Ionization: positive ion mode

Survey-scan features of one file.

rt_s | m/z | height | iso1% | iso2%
1049 | 722.757 | 2.1e1 | - | -
1049 | 502.433 | 1.7e1 | - | -
1049 | 553.551 | 6.3e1 | - | -
1049 | 520.484 | 5.5e1 | - | -
1049 | 551.533 | 5.2e1 | - | -
1049 | 539.533 | 4.7e1 | - | -
1049 | 700.656 | 4.0e1 | - | -
1049 | 587.528 | 3.1e1 | - | -
1049 | 974.818 | 2.9e1 | - | -
1049 | 519.456 | 2.7e1 | - | -
1049 | 667.708 | 2.5e1 | - | -
1050 | 642.589 | 5.7e1 | - | -
1050 | 532.488 | 5.5e1 | - | -
1050 | 684.624 | 4.9e1 | - | -
1050 | 659.610 | 4.8e1 | - | -
1050 | 651.667 | 4.5e1 | - | -
1050 | 570.484 | 2.9e1 | - | -
1050 | 149.930 | 2.3e1 | - | -
1050 | 503.413 | 2.1e1 | - | -
1050 | 522.493 | 6.8e1 | - | -
1050 | 629.583 | 4.5e1 | - | -
1050 | 443.327 | 4.2e1 | - | -
1050 | 495.470 | 2.4e1 | - | -
1050 | 691.691 | 2.2e1 | - | -
1050 | 341.273 | 2.2e1 | - | -
1050 | 457.337 | 1.5e1 | - | -
1051 | 607.596 | 7.0e1 | - | -
1051 | 595.592 | 6.9e1 | - | -
1051 | 619.592 | 6.0e1 | - | -
1051 | 589.540 | 5.2e1 | - | -
1051 | 714.681 | 3.8e1 | 66 | -
1051 | 509.476 | 3.3e1 | - | -
1051 | 355.277 | 2.8e1 | - | -
1051 | 466.429 | 2.8e1 | - | -
1051 | 486.503 | 2.4e1 | - | -
1051 | 105.952 | 1.4e1 | - | -
1051 | 686.661 | 4.8e1 | - | -
1051 | 665.664 | 4.6e1 | - | -
1051 | 631.590 | 4.5e1 | - | -
1051 | 523.509 | 4.0e1 | - | -
1051 | 687.653 | 3.7e1 | - | -
1051 | 721.739 | 1.7e1 | - | -
1051 | 1142.751 | 1.2e1 | - | -
1052 | 635.631 | 6.2e1 | - | -
1052 | 575.528 | 4.1e1 | - | -
1052 | 556.573 | 3.8e1 | - | -
1052 | 338.336 | 3.4e1 | - | -
1052 | 468.455 | 2.9e1 | - | -
1052 | 452.412 | 2.5e1 | - | -
1052 | 705.717 | 2.3e1 | - | -
1052 | 710.660 | 2.2e1 | - | -
1052 | 661.502 | 1.4e1 | - | -
1052 | 565.545 | 5.6e1 | - | -
1052 | 572.519 | 5.1e1 | - | -
1052 | 702.674 | 4.8e1 | - | -
1052 | 558.487 | 4.8e1 | - | -
1052 | 706.709 | 4.4e1 | - | -
1052 | 570.589 | 3.9e1 | - | -
1052 | 513.404 | 2.9e1 | - | -
1052 | 497.476 | 2.5e1 | - | -
1052 | 491.437 | 1.8e1 | - | -
1052 | 708.486 | 1.2e1 | - | -
1053 | 614.559 | 6.3e1 | 59 | -
1053 | 553.547 | 5.6e1 | - | -
1053 | 575.538 | 4.6e1 | - | -
1053 | 494.467 | 4.5e1 | - | -
1053 | 527.545 | 3.3e1 | - | -
1053 | 573.511 | 3.2e1 | - | -
1053 | 629.565 | 2.9e1 | - | -
1053 | 707.736 | 2.2e1 | - | -
1053 | 669.628 | 2.2e1 | - | -
1053 | 1110.763 | 1.5e1 | - | -
1053 | 633.612 | 6.7e1 | - | -
1053 | 581.582 | 6.4e1 | - | -
1053 | 510.504 | 6.4e1 | - | -
1053 | 642.599 | 4.6e1 | - | -
1053 | 586.532 | 4.3e1 | - | -
1053 | 659.624 | 4.2e1 | - | -
1053 | 559.492 | 3.9e1 | - | -
1053 | 692.693 | 3.8e1 | - | -
1053 | 587.532 | 3.6e1 | - | -
1053 | 675.655 | 3.3e1 | - | -
1053 | 147.932 | 1.5e1 | - | -
1053 | 750.775 | 1.5e1 | - | -
1053 | 557.594 | 1.4e1 | - | -
1053 | 445.324 | 1.4e1 | - | -
1054 | 561.515 | 4.2e1 | - | -
1054 | 700.670 | 4.1e1 | - | -
1054 | 639.660 | 3.9e1 | - | -
1054 | 741.874 | 3.7e1 | - | -
1054 | 677.677 | 3.6e1 | - | -
1054 | 689.671 | 3.0e1 | - | -
1054 | 425.361 | 2.9e1 | - | -
1054 | 726.690 | 2.4e1 | - | -
1054 | 680.680 | 5.1e1 | - | -
1054 | 478.450 | 2.3e1 | - | -
1054 | 149.936 | 2.0e1 | - | -
1054 | 401.284 | 1.9e1 | - | -
1055 | 555.567 | 4.2e1 | - | -
1055 | 492.449 | 3.5e1 | - | -
1055 | 533.474 | 3.3e1 | - | -
1055 | 545.481 | 2.6e1 | - | -
1055 | 197.977 | 1.8e1 | - | -
1055 | 666.684 | 5.3e1 | - | -
1055 | 663.664 | 4.3e1 | - | -
1055 | 601.543 | 3.3e1 | - | -
1055 | 640.652 | 3.1e1 | - | -
1055 | 653.670 | 3.0e1 | - | -
1055 | 714.683 | 2.6e1 | - | -
1056 | 673.644 | 2.7e1 | - | -
1056 | 1346.713 | 1.6e1 | - | -
1056 | 623.631 | 6.1e1 | - | -
1056 | 730.704 | 2.5e1 | - | -
1057 | 611.620 | 4.9e1 | - | -
1057 | 520.477 | 4.6e1 | - | -
1057 | 1006.760 | 3.4e1 | - | -
1057 | 700.686 | 3.3e1 | - | -
1057 | 102.127 | 2.6e1 | - | -
1057 | 429.318 | 1.9e1 | - | -
1057 | 734.792 | 5.1e1 | - | -
1057 | 685.434 | 4.7e1 | - | -
1057 | 589.542 | 3.8e1 | - | -
1057 | 938.754 | 3.8e1 | - | -
1057 | 649.632 | 3.8e1 | - | -
1057 | 626.641 | 3.3e1 | - | -
1057 | 627.551 | 2.0e1 | - | -
1057 | 581.472 | 1.2e1 | - | -
1058 | 579.554 | 6.7e1 | - | -
1058 | 431.928 | 2.9e1 | - | -
1058 | 1149.798 | 2.6e1 | - | -
1058 | 1280.737 | 1.7e1 | - | -
1058 | 771.840 | 3.6e1 | - | -
1058 | 567.900 | 2.0e1 | - | -
1058 | 1346.649 | 1.9e1 | - | -
1058 | 227.958 | 1.9e1 | - | -
1058 | 264.935 | 1.8e1 | - | -
1059 | 802.786 | 5.0e1 | - | -
1059 | 617.566 | 3.8e1 | - | -
1059 | 870.791 | 3.8e1 | - | -
1059 | 528.540 | 3.3e1 | - | -
1059 | 940.798 | 2.6e1 | - | -
1059 | 1008.783 | 2.3e1 | - | -
1059 | 1076.771 | 1.8e1 | - | -
1059 | 741.875 | 4.9e1 | - | -
1059 | 1142.710 | 3.7e1 | - | -
1059 | 640.581 | 3.4e1 | - | -
1059 | 294.940 | 2.7e1 | - | -
1059 | 657.599 | 2.2e1 | - | -
1060 | 614.557 | 4.8e1 | - | -
1060 | 1278.697 | 2.9e1 | - | -
1060 | 786.817 | 2.8e1 | - | -
1060 | 691.693 | 2.2e1 | - | -
1060 | 1226.702 | 2.1e1 | - | -
1060 | 422.340 | 2.0e1 | - | -
1060 | 908.802 | 1.8e1 | - | -
1060 | 490.449 | 1.8e1 | - | -
1060 | 537.913 | 5.3e1 | - | -
1060 | 572.508 | 4.3e1 | - | -
1060 | 547.499 | 4.0e1 | - | -
1060 | 1382.727 | 3.8e1 | - | -
1060 | 1414.689 | 2.5e1 | - | -
1060 | 990.781 | 2.2e1 | - | -
1060 | 1518.714 | 2.2e1 | - | -
1060 | 854.809 | 2.2e1 | - | -
1060 | 1014.800 | 1.4e1 | - | -
1061 | 524.513 | 7.3e1 | - | -
1061 | 534.497 | 6.5e1 | - | -
1061 | 692.701 | 5.8e1 | - | -
1061 | 649.637 | 4.7e1 | - | -
1061 | 809.860 | 4.5e1 | - | -
1061 | 1074.732 | 3.5e1 | - | -
1061 | 598.624 | 3.3e1 | - | -
1061 | 1450.731 | 3.2e1 | - | -
1061 | 1586.709 | 2.2e1 | - | -
1061 | 1126.765 | 2.0e1 | - | -
1061 | 686.439 | 1.8e1 | - | -
1061 | 1058.756 | 1.6e1 | - | -
1061 | 674.651 | 6.8e1 | - | -
1061 | 690.682 | 5.7e1 | - | -
1061 | 1246.765 | 5.6e1 | - | -
1061 | 734.792 | 4.9e1 | - | -
1061 | 631.577 | 4.8e1 | - | -
1061 | 680.699 | 3.7e1 | - | -
1061 | 431.922 | 3.6e1 | - | -
1061 | 643.587 | 3.3e1 | - | -
1061 | 700.667 | 3.2e1 | - | -
1061 | 714.701 | 2.6e1 | - | -
1061 | 443.335 | 2.4e1 | - | -
1061 | 720.723 | 1.9e1 | - | -
1061 | 457.354 | 1.4e1 | - | -
1062 | 548.517 | 7.1e1 | - | -
1062 | 605.576 | 5.6e1 | - | -
1062 | 506.467 | 3.5e1 | - | -
1062 | 242.924 | 3.4e1 | - | -
1062 | 582.853 | 2.4e1 | - | -
1062 | 710.655 | 2.3e1 | - | -
1062 | 673.884 | 5.1e1 | - | -
1062 | 673.643 | 3.9e1 | - | -
1062 | 877.847 | 3.9e1 | - | -
1062 | 653.667 | 3.5e1 | - | -
1062 | 697.631 | 1.6e1 | - | -
1063 | 510.497 | 5.5e1 | - | -
1063 | 678.678 | 4.8e1 | - | -
1063 | 541.540 | 4.2e1 | - | -
1063 | 693.706 | 2.9e1 | - | -
1063 | 518.467 | 2.6e1 | - | -
1063 | 907.805 | 2.4e1 | - | -
1063 | 808.809 | 2.2e1 | - | -
1063 | 732.714 | 2.0e1 | - | -
1063 | 556.481 | 1.9e1 | - | -
1063 | 651.860 | 1.5e1 | - | -
1063 | 637.646 | 6.5e1 | - | -
1063 | 522.495 | 6.2e1 | - | -
1063 | 537.511 | 5.5e1 | - | -
1063 | 605.896 | 4.9e1 | - | -
1063 | 587.517 | 2.7e1 | - | -
1063 | 699.675 | 2.1e1 | - | -
1064 | 619.598 | 6.5e1 | - | -
1064 | 666.687 | 5.1e1 | - | -
1064 | 611.628 | 4.9e1 | - | -
1064 | 520.492 | 4.4e1 | - | -
1064 | 659.616 | 4.2e1 | - | -
1064 | 663.667 | 4.2e1 | - | -
1064 | 712.673 | 2.8e1 | - | -
1064 | 446.875 | 2.6e1 | - | -
1064 | 227.951 | 1.9e1 | - | -
1064 | 932.761 | 1.1e1 | - | -
1064 | 469.923 | 7.3e1 | - | -
1064 | 633.606 | 6.0e1 | - | -
1064 | 579.560 | 5.8e1 | - | -
1064 | 591.559 | 5.0e1 | - | -
1064 | 570.596 | 4.8e1 | - | -
1064 | 945.832 | 4.6e1 | - | -
1064 | 525.520 | 3.6e1 | - | -
1064 | 909.786 | 1.6e1 | - | -
1064 | 470.459 | 1.6e1 | - | -
1065 | 672.634 | 6.8e1 | - | -
1065 | 532.481 | 5.6e1 | 57 | -
1065 | 635.620 | 5.4e1 | - | -
1065 | 614.556 | 5.3e1 | - | -
1065 | 523.496 | 3.8e1 | - | -
1065 | 556.574 | 3.8e1 | - | -
1065 | 498.499 | 3.7e1 | - | -
1065 | 558.496 | 3.2e1 | - | -
1065 | 484.489 | 2.9e1 | - | -
1065 | 527.544 | 2.8e1 | - | -
1065 | 642.583 | 5.9e1 | - | -
1065 | 546.503 | 5.6e1 | - | -
1065 | 647.628 | 5.4e1 | - | -
1065 | 551.531 | 5.3e1 | - | -
1065 | 649.645 | 5.0e1 | - | -
1065 | 741.868 | 5.0e1 | - | -
1065 | 631.587 | 4.5e1 | - | -
1065 | 617.580 | 4.3e1 | - | -
1065 | 492.457 | 4.2e1 | - | -
1065 | 726.683 | 2.7e1 | - | -
1065 | 582.859 | 2.3e1 | - | -
1065 | 555.451 | 2.0e1 | - | -
1065 | 490.427 | 1.9e1 | - | -
1065 | 854.794 | 1.7e1 | - | -
1066 | 630.594 | 7.2e1 | - | -
1066 | 577.545 | 5.7e1 | - | -
1066 | 561.502 | 4.3e1 | - | -
1066 | 656.610 | 4.2e1 | - | -
1066 | 547.486 | 3.7e1 | - | -
1066 | 542.554 | 3.0e1 | - | -
1066 | 504.453 | 2.9e1 | - | -
1066 | 242.921 | 2.7e1 | - | -
1066 | 234.962 | 1.4e1 | - | -
1066 | 557.471 | 3.9e1 | - | -
1066 | 677.675 | 3.8e1 | - | -
1066 | 406.325 | 3.5e1 | - | -
1067 | 690.669 | 4.4e1 | - | -
1067 | 514.534 | 2.8e1 | - | -
1067 | 528.537 | 2.4e1 | - | -
1068 | 105.956 | 3.3e1 | - | -
1068 | 486.828 | 6.0e1 | - | -
1069 | 117.962 | 5.3e1 | - | -
1069 | 103.507 | 4.7e1 | - | -
1069 | 107.961 | 3.9e1 | - | -
1070 | 178.991 | 3.4e1 | - | -
1070 | 566.716 | 4.6e1 | - | -
1070 | 158.002 | 4.4e1 | - | -
1071 | 516.734 | 1.7e1 | - | -
1071 | 127.962 | 2.2e1 | - | -
1072 | 159.970 | 6.7e1 | - | -
1072 | 225.892 | 1.6e1 | - | -
1073 | 213.891 | 5.6e1 | - | -
1073 | 239.889 | 4.2e1 | - | -
1073 | 294.861 | 6.9e1 | - | -
1073 | 293.855 | 5.3e1 | - | -
1073 | 254.915 | 4.4e1 | - | -
1073 | 115.962 | 3.6e1 | - | -
1074 | 277.863 | 5.4e1 | - | -
1074 | 296.860 | 3.8e1 | - | -
1074 | 165.987 | 3.4e1 | - | -
1074 | 253.838 | 2.9e1 | - | -
1074 | 359.817 | 1.8e1 | - | -
1074 | 320.870 | 3.2e1 | - | -
1074 | 512.815 | 2.0e1 | - | -
1075 | 140.956 | 3.8e1 | - | -
1075 | 291.868 | 2.2e1 | - | -
1075 | 480.709 | 1.7e1 | - | -
1075 | 112.960 | 7.2e1 | - | -
1075 | 169.976 | 6.5e1 | - | -
1075 | 453.779 | 6.2e1 | - | -
1075 | 304.888 | 5.7e1 | - | -
1075 | 125.963 | 3.1e1 | - | -
1075 | 117.934 | 2.8e1 | - | -
1075 | 257.885 | 2.0e1 | - | -
1076 | 363.791 | 5.8e1 | - | -
1076 | 110.522 | 4.8e1 | - | -
1076 | 109.020 | 3.1e1 | - | -
1076 | 187.958 | 2.0e1 | - | -
1076 | 200.997 | 2.7e1 | - | -
1077 | 156.971 | 4.4e1 | - | -
1077 | 455.759 | 3.7e1 | - | -
1077 | 410.768 | 3.4e1 | - | -
1077 | 127.452 | 1.7e1 | - | -
1078 | 171.993 | 6.6e1 | - | -
1078 | 210.923 | 4.9e1 | - | -
1078 | 309.847 | 2.9e1 | - | -
1078 | 131.972 | 2.7e1 | - | -
1078 | 173.956 | 1.6e1 | - | -
1078 | 115.968 | 4.1e1 | - | -
1078 | 223.910 | 3.8e1 | - | -
1078 | 134.474 | 2.6e1 | - | -
1078 | 125.470 | 2.6e1 | - | -
1078 | 127.962 | 1.9e1 | - | -
1078 | 176.968 | 1.3e1 | - | -
1079 | 385.825 | 7.3e1 | - | -
1079 | 332.875 | 2.6e1 | - | -
1079 | 607.652 | 1.9e1 | - | -
1080 | 185.959 | 6.8e1 | - | -
1080 | 165.449 | 5.8e1 | - | -
1080 | 236.947 | 3.7e1 | - | -
1080 | 415.755 | 3.2e1 | - | -
1080 | 249.392 | 2.5e1 | - | -
1080 | 127.457 | 1.6e1 | - | -
1080 | 360.295 | 1.1e1 | - | -
1081 | 293.848 | 6.8e1 | - | -
1081 | 185.913 | 2.3e1 | - | -
1081 | 144.936 | 2.0e1 | - | -
1081 | 383.823 | 2.0e1 | - | -
1081 | 145.991 | 1.2e1 | - | -
1081 | 414.749 | 5.8e1 | - | -
1081 | 484.774 | 1.6e1 | - | -
1081 | 308.864 | 1.3e1 | - | -
1082 | 576.681 | 2.4e1 | - | -
1082 | 138.992 | 2.3e1 | - | -
1082 | 490.714 | 2.0e1 | - | -
1082 | 502.748 | 1.7e1 | - | -
1082 | 117.961 | 1.7e1 | - | -
1082 | 126.974 | 1.6e1 | - | -
1082 | 388.829 | 1.4e1 | - | -
1082 | 114.968 | 7.0e1 | - | -
1082 | 144.984 | 3.8e1 | - | -
1082 | 133.971 | 2.6e1 | - | -
1083 | 134.475 | 2.1e1 | - | -
1083 | 136.462 | 1.3e1 | - | -
1083 | 310.849 | 4.7e1 | - | -
1083 | 386.830 | 4.1e1 | - | -
1083 | 183.981 | 2.4e1 | - | -
1083 | 108.960 | 1.2e1 | - | -
1084 | 244.872 | 2.0e1 | - | -
1084 | 413.784 | 1.6e1 | - | -
1084 | 138.994 | 1.6e1 | - | -
1084 | 151.949 | 1.4e1 | - | -
1084 | 165.446 | 5.4e1 | - | -
1084 | 125.965 | 1.9e1 | - | -
1084 | 411.778 | 1.3e1 | - | -
1085 | 185.918 | 1.8e1 | - | -
1085 | 507.716 | 1.4e1 | - | -
1085 | 115.965 | 5.0e1 | - | -
1085 | 277.861 | 1.9e1 | - | -
1085 | 480.722 | 1.5e1 | - | -
1085 | 186.420 | 1.4e1 | - | -
1085 | 572.664 | 1.1e1 | - | -
1086 | 338.845 | 5.6e1 | - | -
1086 | 115.969 | 4.4e1 | - | -
1086 | 100.508 | 2.5e1 | - | -
1086 | 131.971 | 1.9e1 | - | -
1086 | 144.933 | 1.7e1 | - | -
1086 | 174.448 | 1.7e1 | - | -
1086 | 509.717 | 1.6e1 | - | -
1086 | 201.007 | 1.5e1 | - | -
1086 | 556.689 | 1.4e1 | - | -
1086 | 225.904 | 1.2e1 | - | -
1086 | 143.960 | 4.2e1 | - | -
1086 | 140.958 | 2.5e1 | - | -
1086 | 562.665 | 1.3e1 | - | -
1087 | 210.926 | 3.0e1 | - | -
1087 | 223.910 | 1.8e1 | - | -
1087 | 148.467 | 1.3e1 | - | -
1087 | 486.742 | 1.2e1 | - | -
1088 | 156.967 | 2.0e1 | - | -
1088 | 112.018 | 1.8e1 | - | -
1088 | 152.993 | 1.4e1 | - | -
1088 | 195.918 | 1.1e1 | - | -
1089 | 386.835 | 2.2e1 | - | -
